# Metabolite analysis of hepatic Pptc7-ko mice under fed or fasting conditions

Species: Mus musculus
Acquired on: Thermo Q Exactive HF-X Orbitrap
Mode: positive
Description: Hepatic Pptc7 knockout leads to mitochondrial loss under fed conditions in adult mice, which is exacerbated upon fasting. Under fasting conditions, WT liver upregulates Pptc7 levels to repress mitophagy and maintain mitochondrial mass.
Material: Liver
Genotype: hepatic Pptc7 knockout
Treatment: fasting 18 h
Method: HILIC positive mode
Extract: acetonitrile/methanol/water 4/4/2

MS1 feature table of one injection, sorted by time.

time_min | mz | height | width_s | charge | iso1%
9.13 | 265.112 | 1.9e6 | 4 | - | -
9.13 | 122.072 | 5.8e5 | 5 | - | -
9.13 | 188.176 | 3.2e5 | 36 | - | -
9.13 | 139.050 | 2.5e5 | 4 | - | -
9.13 | 144.048 | 2.4e5 | 3 | - | -
9.15 | 188.110 | 6.9e5 | 6 | - | -
9.15 | 157.097 | 3.9e5 | 4 | - | -
9.16 | 211.012 | 2.3e5 | 38 | - | -
9.16 | 686.137 | 2.3e5 | 3 | 2 | 110
9.17 | 320.039 | 5.3e5 | 8 | - | -
9.17 | 180.087 | 2.9e5 | 10 | - | -
9.18 | 274.165 | 6.0e5 | 4 | - | -
9.18 | 139.018 | 5.5e5 | 59 | - | -
9.18 | 124.024 | 5.1e5 | 56 | - | -
9.18 | 244.053 | 3.5e5 | 8 | - | -
9.18 | 402.042 | 2.7e5 | 4 | - | -
9.19 | 211.100 | 2.0e6 | 4 | - | -
9.19 | 74.097 | 1.4e6 | 36 | - | -
9.19 | 251.196 | 9.1e5 | 5 | - | -
9.19 | 279.063 | 8.7e5 | 7 | - | -
9.19 | 139.960 | 7.5e5 | 8 | - | -
9.19 | 374.043 | 4.6e5 | 8 | - | -
9.19 | 217.166 | 4.2e5 | 9 | - | -
9.19 | 263.085 | 4.0e5 | 10 | - | -
9.19 | 203.077 | 3.9e5 | 6 | - | -
9.19 | 102.055 | 3.6e5 | 29 | - | -
9.19 | 225.072 | 3.1e5 | 35 | - | -
9.19 | 222.071 | 1.8e6 | 8 | - | -
9.19 | 218.150 | 9.3e5 | 5 | - | -
9.19 | 118.172 | 6.4e5 | 7 | - | -
9.19 | 118.019 | 5.5e5 | 7 | - | -
9.19 | 118.154 | 5.2e5 | 6 | - | -
9.19 | 328.179 | 5.1e5 | 2 | - | -
9.19 | 382.190 | 4.0e5 | 2 | - | -
9.19 | 456.046 | 3.4e5 | 4 | - | -
9.19 | 182.025 | 2.5e5 | 53 | - | -
9.21 | 380.060 | 1.1e6 | 7 | - | -
9.21 | 294.213 | 4.2e5 | 4 | - | -
9.21 | 282.080 | 7.9e5 | 7 | - | -
9.21 | 339.138 | 4.6e5 | 5 | - | -
